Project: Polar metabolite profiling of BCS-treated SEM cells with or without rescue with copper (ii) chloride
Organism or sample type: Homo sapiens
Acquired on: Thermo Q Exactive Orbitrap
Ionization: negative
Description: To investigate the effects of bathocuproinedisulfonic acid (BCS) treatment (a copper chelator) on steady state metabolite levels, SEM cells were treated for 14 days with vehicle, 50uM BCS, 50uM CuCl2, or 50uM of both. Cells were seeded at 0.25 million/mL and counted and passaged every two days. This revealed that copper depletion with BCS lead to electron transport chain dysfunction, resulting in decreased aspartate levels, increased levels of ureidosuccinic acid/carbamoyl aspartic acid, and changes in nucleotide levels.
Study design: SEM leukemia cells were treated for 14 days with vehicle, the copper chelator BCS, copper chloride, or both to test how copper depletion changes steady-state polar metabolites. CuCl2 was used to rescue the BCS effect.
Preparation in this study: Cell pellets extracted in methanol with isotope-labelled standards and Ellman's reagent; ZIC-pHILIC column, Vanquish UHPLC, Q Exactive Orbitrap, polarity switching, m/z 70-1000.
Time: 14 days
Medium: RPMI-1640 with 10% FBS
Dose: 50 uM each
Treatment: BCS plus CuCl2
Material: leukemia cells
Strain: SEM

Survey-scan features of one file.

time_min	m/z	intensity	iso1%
4.62	138.020	4.3e7	7
4.62	154.985	1.0e7	-
4.62	126.968	6.6e6	-
4.62	138.992	3.9e6	-
4.62	212.018	3.1e6	-
4.62	176.984	2.2e6	-
4.64	122.991	6.1e7	-
4.64	139.989	3.1e7	-
4.64	162.002	6.2e6	-
4.64	164.989	4.4e6	-
4.64	198.986	2.5e6	-
4.64	168.046	2.5e6	-
4.64	391.181	2.4e6	-
4.67	259.971	4.0e6	-
4.67	174.002	3.8e6	-
4.67	156.959	2.6e6	-
4.67	185.965	2.2e6	-
4.69	398.806	2.1e6	-
4.69	140.982	2.3e7	-
4.69	153.993	1.1e7	-
4.69	193.008	1.1e7	-
4.69	123.994	5.9e6	-
4.69	197.977	4.9e6	-
4.69	154.996	4.1e6	-
4.72	201.002	6.7e6	-
4.72	258.096	6.3e6	-
4.72	140.990	3.3e6	-
4.72	246.985	2.2e6	-
4.72	88.107	2.2e6	-
4.74	110.991	6.4e7	-
4.74	87.996	5.7e6	-
4.74	189.992	5.4e6	-
4.74	207.982	3.2e6	-
4.74	138.943	2.1e6	-
4.76	153.992	9.0e6	-
4.76	258.088	6.0e6	-
4.76	112.987	4.6e6	-
4.76	106.996	4.4e6	-
4.76	124.987	4.1e6	-
4.76	120.999	3.2e6	-
